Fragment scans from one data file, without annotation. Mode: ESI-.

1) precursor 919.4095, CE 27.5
strong: m/z 361.1421
medium: m/z 135.0441, 483.2027, 303.0639, 505.1843, 339.1599, 291.0639
weak: m/z 362.1453, 565.2050, 109.0283, 217.1228, 121.0284, 159.0443, 523.1933

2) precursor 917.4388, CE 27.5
strong: m/z 73.0282, 101.0232, 71.0125
medium: m/z 113.0232, 83.0125, 161.0447, 89.0231
weak: m/z 149.0446, 85.0283, 119.0338, 143.0339, 191.0551, 131.0337, 415.2329

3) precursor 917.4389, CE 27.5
strong: m/z 73.0282, 101.0232, 71.0126
medium: m/z 113.0234, 161.0448, 83.0126, 89.0232
weak: m/z 149.0445, 85.0282, 119.0339, 191.0549, 143.0341, 131.0340, 415.2345

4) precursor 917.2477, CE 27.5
strong: m/z 191.0554, 755.1942
medium: m/z 563.1301, 85.0283, 292.0612, 264.0672
weak: m/z 756.1938, 93.0334, 295.0500, 266.0834, 310.0727, 443.1247, 399.1332, 711.2041

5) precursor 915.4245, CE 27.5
strong: m/z 463.0883
medium: m/z 300.0275, 271.0247
weak: m/z 301.0332, 450.2064, 449.2026, 451.2093, 464.0918, 269.1394, 243.0296, 255.0292, 270.1430, 272.0294, 151.0026

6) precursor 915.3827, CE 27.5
strong: m/z 273.1496
medium: m/z 149.0235
weak: m/z 161.0234, 274.1524, 122.0365, 481.2577, 150.0313, 189.0546

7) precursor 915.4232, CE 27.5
strong: m/z 413.2184, 371.2071
medium: m/z 353.1968, 71.0126, 101.0232, 113.0234, 85.0284
weak: m/z 73.0282, 161.0447, 209.1551, 414.2200, 89.0232, 83.0128, 99.0075

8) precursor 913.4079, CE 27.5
strong: m/z 71.0126, 101.0233, 73.0282
medium: m/z 113.0234, 83.0126, 161.0448, 85.0283, 89.0233, 191.0553
weak: m/z 371.2076, 149.0445, 413.2194, 143.0341, 119.0338

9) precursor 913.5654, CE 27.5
strong: m/z 185.0214
medium: m/z 110.9842, 421.2362, 253.2172, 78.9578
weak: m/z 152.9951, 277.2171, 255.2326, 397.1366, 422.2389, 167.0104

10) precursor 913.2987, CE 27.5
strong: m/z 449.2029
medium: m/z 269.1395, 463.0889, 300.0275, 271.0249
weak: m/z 301.0349, 209.1177, 255.0298, 450.2073, 71.0126, 207.1384, 225.1490, 89.0233, 191.0554

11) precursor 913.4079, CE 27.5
strong: m/z 71.0126, 101.0233, 73.0282
medium: m/z 113.0234, 83.0126, 161.0448, 85.0283, 89.0233, 191.0553
weak: m/z 371.2076, 149.0445, 413.2194, 143.0341, 119.0338

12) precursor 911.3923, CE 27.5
strong: m/z 101.0233, 73.0282, 71.0125, 113.0234
medium: m/z 161.0446, 83.0126, 89.0232, 149.0447, 137.0962, 119.0338, 221.0664, 143.0341
weak: m/z 85.0283, 131.0341

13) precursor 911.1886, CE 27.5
strong: m/z 463.0883, 447.0932, 255.0298, 300.0274
medium: m/z 271.0246, 284.0329, 227.0344, 301.0353
weak: m/z 285.0398, 243.0283, 191.0559, 151.0027, 256.0353, 464.0901

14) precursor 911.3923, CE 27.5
strong: m/z 101.0233, 73.0282, 71.0126, 113.0234
medium: m/z 161.0447, 149.0446, 83.0126, 89.0232, 137.0963, 221.0661, 119.0339, 143.0341
weak: m/z 131.0343, 85.0283

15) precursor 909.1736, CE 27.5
strong: m/z 178.9977, 909.1732, 151.0029, 747.1224
medium: m/z 107.0128, 152.0108, 255.0288
weak: m/z 193.0136, 227.0343, 169.0133, 124.0156, 407.0413, 65.0019, 254.0219

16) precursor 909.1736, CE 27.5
strong: m/z 178.9977, 909.1732, 151.0029, 747.1224
medium: m/z 107.0128, 152.0108, 255.0288
weak: m/z 193.0136, 227.0343, 169.0133, 124.0156, 407.0413, 65.0019, 254.0219

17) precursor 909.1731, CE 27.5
strong: m/z 178.9979, 151.0028, 909.1778, 747.1207
medium: m/z 152.0107, 107.0128, 585.0659, 65.0020, 153.0188, 401.1811
weak: m/z 169.0135, 124.0157, 389.0235, 193.0139

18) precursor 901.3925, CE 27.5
strong: m/z 265.1289, 307.1403, 71.0126
medium: m/z 101.0233, 161.0444, 113.0233, 85.0284, 247.1184, 549.2546, 73.0282, 191.0552
weak: m/z 89.0231, 621.1237, 133.0284

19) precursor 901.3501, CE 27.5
strong: m/z 901.3499
medium: m/z 593.2393, 121.0285, 71.0127
weak: m/z 883.3378, 815.4678, 575.2279, 797.4575, 101.0234, 85.0282, 227.0343, 229.0500, 93.0334, 283.0252

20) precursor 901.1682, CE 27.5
strong: m/z 621.1245, 416.0536
medium: m/z 191.0554, 267.0298, 417.0608, 857.1776, 639.1357
weak: m/z 434.0647, 622.1271, 223.0398, 665.1135, 239.0342, 85.0281, 279.0294

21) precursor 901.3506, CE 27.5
strong: m/z 299.0195, 608.1380
medium: m/z 271.0247, 300.0265
weak: m/z 243.0294, 301.0348, 255.0296, 463.0880, 151.0027, 609.1413, 199.0394, 227.0344, 901.3494, 96.9589

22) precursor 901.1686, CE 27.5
strong: m/z 665.1149
medium: m/z 178.9979, 461.0515, 151.0028, 281.0455, 307.0247, 279.0306, 280.0378, 191.0555
weak: m/z 666.1164, 252.0429, 107.0125, 309.0391, 221.0818

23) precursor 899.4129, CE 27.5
strong: m/z 449.2030
medium: m/z 269.1393, 209.1176
weak: m/z 191.0554, 450.2075, 71.0126, 207.1383, 89.0234, 99.0441, 505.1002, 101.0234, 300.0274, 225.1492, 85.0283

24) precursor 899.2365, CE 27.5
strong: m/z 609.1460, 300.0274
medium: m/z 271.0247, 301.0347, 255.0297
weak: m/z 610.1495, 151.0026, 243.0298, 178.9978, 272.0298, 191.0560

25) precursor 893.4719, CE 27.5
strong: m/z 577.2686
medium: m/z 80.9639
weak: m/z 578.2726, 225.0070, 94.9796, 164.9855, 79.9560, 299.0438, 152.9853, 71.0126, 122.9746, 78.9846, 148.9903, 134.9747

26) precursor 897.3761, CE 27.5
strong: m/z 73.0282, 71.0126, 101.0232
medium: m/z 135.0442, 113.0233, 83.0126, 161.0447, 477.1770, 191.0554, 89.0232, 315.1236, 149.0445
weak: m/z 85.0282, 143.0341

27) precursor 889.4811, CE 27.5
strong: m/z 171.1018, 277.2173
medium: m/z 397.1355, 71.0125, 89.0232
weak: m/z 101.0234, 379.1246, 415.1459, 113.0235, 235.0826, 125.0234, 87.0076, 119.0342, 85.0283

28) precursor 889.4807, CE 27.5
strong: m/z 171.1018, 277.2172
medium: m/z 397.1350, 71.0126
weak: m/z 101.0233, 379.1243, 89.0231, 415.1450, 125.0235, 113.0236, 87.0073, 179.0550, 85.0283, 235.0820

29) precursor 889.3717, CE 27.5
strong: m/z 71.0125, 269.1029, 101.0232, 311.1137
medium: m/z 85.0282, 113.0233, 161.0445, 89.0232, 533.2604, 73.0282, 119.0338, 191.0553, 179.0551
weak: m/z 83.0126

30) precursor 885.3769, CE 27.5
strong: m/z 383.1346, 221.0814
medium: m/z 177.0913, 203.0707
weak: m/z 177.0552, 121.0285, 159.0806, 384.1381, 191.0555, 135.0443, 177.0188, 222.0850, 311.0780, 109.0286

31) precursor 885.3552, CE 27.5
strong: m/z 283.0248
medium: m/z 284.0323, 255.0298, 592.1431
weak: m/z 577.2445, 885.3589, 227.0351, 183.0443, 285.0387, 151.0029, 211.0395, 256.0343, 96.9592, 559.2360

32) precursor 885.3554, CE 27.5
strong: m/z 577.2444, 885.3555
medium: m/z 405.1346
weak: m/z 578.2486, 559.2333, 335.0557, 404.1263, 403.1186, 713.2449, 285.0406, 93.0335, 324.0625, 389.1015, 375.0874

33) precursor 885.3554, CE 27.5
strong: m/z 577.2444, 885.3555
medium: m/z 405.1346
weak: m/z 578.2486, 559.2333, 335.0557, 404.1263, 403.1186, 713.2449, 285.0406, 93.0335, 324.0625, 389.1015, 375.0874

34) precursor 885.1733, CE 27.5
strong: m/z 605.1301, 401.0661, 191.0554
medium: m/z 400.0588, 343.0609, 623.1410
weak: m/z 606.1341, 85.0282, 93.0333, 315.0662, 223.0395, 372.0626, 344.0668, 371.0554

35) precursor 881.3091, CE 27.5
strong: m/z 227.1284, 339.0720, 135.0078, 153.0185, 183.1383
medium: m/z 91.0177, 389.1818, 165.1275, 109.0285
weak: m/z 191.0555, 228.1322, 71.0125, 340.0762, 137.0233

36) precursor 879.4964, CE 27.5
strong: m/z 879.4973
medium: m/z 255.2326, 225.1124, 71.0126, 207.1020, 99.0077
weak: m/z 243.1235, 397.1363, 163.1118, 181.1228, 89.0233, 171.1022, 101.0232, 199.1333

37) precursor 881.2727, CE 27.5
strong: m/z 463.0885, 300.0276
medium: m/z 301.0345, 271.0251, 255.0300
weak: m/z 464.0913, 151.0027, 243.0301, 272.0305, 178.9980, 302.0385

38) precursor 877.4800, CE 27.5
strong: m/z 877.4805
medium: m/z 255.2327, 197.1176
weak: m/z 71.0126, 101.0232, 89.0233, 179.1079, 69.0333, 113.0232, 397.1339, 256.2358, 85.0282, 151.1118, 198.1213

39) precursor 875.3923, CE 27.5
strong: m/z 71.0126, 413.2178, 101.0233
medium: m/z 85.0282, 73.0283, 191.0555, 371.2067, 373.1865, 113.0236, 353.1961, 161.0447, 331.1761, 89.0232, 831.2689

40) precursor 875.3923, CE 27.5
strong: m/z 71.0126, 413.2178, 101.0233
medium: m/z 85.0282, 73.0283, 191.0555, 371.2067, 373.1865, 113.0236, 353.1961, 161.0447, 331.1761, 89.0232, 831.2689

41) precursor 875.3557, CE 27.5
strong: m/z 163.0392, 119.0491
medium: m/z 325.0927
weak: m/z 549.2551, 164.0426, 120.0526

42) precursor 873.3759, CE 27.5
strong: m/z 401.1817
medium: m/z 71.0126
weak: m/z 191.0554, 101.0232, 85.0282, 681.1489, 113.0234, 367.1769, 109.0283, 402.1858, 73.0282, 108.0207, 89.0231, 152.0107

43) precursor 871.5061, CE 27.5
strong: m/z 325.2019
medium: m/z 171.1018, 255.0663
weak: m/z 153.0910, 309.2067, 135.0806, 307.1911, 96.9589, 83.0490, 84.0203, 326.2054, 123.0807, 191.0555, 253.0926

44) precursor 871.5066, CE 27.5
strong: m/z 325.2019
medium: m/z 201.1126, 213.1127, 307.1915, 125.0961
weak: m/z 289.1813, 111.0805, 171.1018, 326.2051, 127.1120, 137.0960, 195.1022, 153.0911, 151.1124

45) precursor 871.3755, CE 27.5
strong: m/z 135.0442, 623.3220
medium: m/z 315.1239, 109.0283, 827.3862
weak: m/z 91.0540, 193.0858, 121.0285, 96.9589, 624.3273, 201.1123, 147.0443, 171.1015, 307.1917

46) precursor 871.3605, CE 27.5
strong: m/z 71.0125, 101.0232, 73.0282, 89.0232, 149.0446
medium: m/z 191.0555, 113.0232, 161.0449, 83.0126, 85.0282, 99.0074, 143.0341, 135.0441, 122.0363

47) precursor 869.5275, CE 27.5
strong: m/z 341.2331
medium: m/z 225.1491
weak: m/z 171.1018, 193.1228, 342.2366, 97.0646, 243.1599, 96.9589, 84.0204, 291.1971, 211.1335

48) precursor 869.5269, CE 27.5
strong: m/z 339.2175, 171.1018
medium: m/z 289.1812, 321.2070, 307.1916, 96.9588, 152.0832
weak: m/z 199.1331, 340.2210, 245.1906, 293.2126, 123.0804, 167.1068, 123.0440

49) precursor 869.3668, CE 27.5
strong: m/z 577.3229
medium: m/z 535.3124
weak: m/z 71.0125, 373.2598, 578.3260, 191.0556, 285.2071, 101.0232, 73.0282, 517.3021, 559.3104, 85.0283, 113.0234, 89.0231

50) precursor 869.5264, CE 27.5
strong: m/z 341.2331
medium: m/z 171.1018
weak: m/z 84.0204, 96.9589, 342.2369, 97.0283, 291.1965, 99.0439

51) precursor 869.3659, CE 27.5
strong: m/z 577.3225
medium: m/z 535.3120
weak: m/z 71.0125, 578.3269, 373.2587, 191.0555, 73.0282, 101.0232, 517.3002, 559.3132, 285.2075, 113.0235, 85.0281, 355.2493

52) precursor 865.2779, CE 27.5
strong: m/z 447.0930
medium: m/z 284.0326, 255.0297, 227.0347, 285.0402
weak: m/z 71.0125, 191.0553, 448.0972, 73.0282, 101.0233, 109.0282, 256.0359, 89.0232, 113.0231

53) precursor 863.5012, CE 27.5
strong: m/z 863.5010, 255.2329
medium: m/z 183.1384, 71.0126, 89.0232
weak: m/z 397.1349, 101.0234, 113.0234, 165.1274, 227.1279, 85.0283, 119.0339, 125.0232, 256.2356

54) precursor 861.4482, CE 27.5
strong: m/z 655.4064, 151.0755, 613.3955
medium: m/z 122.0363, 595.3862, 656.4108, 451.3423, 71.0126, 135.0440
weak: m/z 149.0597, 136.0521, 757.4356, 614.3979, 85.0282

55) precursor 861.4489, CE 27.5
strong: m/z 655.4062, 151.0756
medium: m/z 613.3953, 122.0363, 595.3847, 71.0126, 433.3327, 656.4108, 451.3426
weak: m/z 135.0442, 101.0231, 817.4631, 757.4365, 85.0283

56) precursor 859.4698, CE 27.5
strong: m/z 653.4268, 165.0913, 611.4156
medium: m/z 136.0520, 593.4058, 150.0677, 449.3626, 654.4308, 149.0598
weak: m/z 163.0757, 612.4174, 71.0125, 755.4584, 148.0523

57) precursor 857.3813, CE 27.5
strong: m/z 191.0555, 857.3831, 449.2029, 269.1394
medium: m/z 209.1178, 71.0125, 201.1279, 89.0232, 177.0187, 101.0233, 99.0440, 135.0441, 186.1043, 85.0282

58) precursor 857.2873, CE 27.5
strong: m/z 178.9978, 151.0027, 591.2238
medium: m/z 813.2991, 609.2341, 107.0126, 322.0476, 169.0134, 125.0233, 65.0019
weak: m/z 321.0400, 309.0410, 83.0124, 63.0227

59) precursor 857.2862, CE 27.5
strong: m/z 813.2975, 151.0028, 437.1246
medium: m/z 178.9978, 814.3015, 299.0193, 271.0245
weak: m/z 609.2327, 107.0125, 300.0261, 407.1132, 116.9274, 505.0977, 191.0560

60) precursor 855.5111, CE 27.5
strong: m/z 309.2071
medium: m/z 291.1967, 253.0927, 197.1177
weak: m/z 171.1019, 251.1650, 310.2106, 185.1175, 137.0962, 111.0805, 101.0232, 211.1332, 71.0489, 125.0962

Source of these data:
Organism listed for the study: Morus alba
MS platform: Q Exactive
Study: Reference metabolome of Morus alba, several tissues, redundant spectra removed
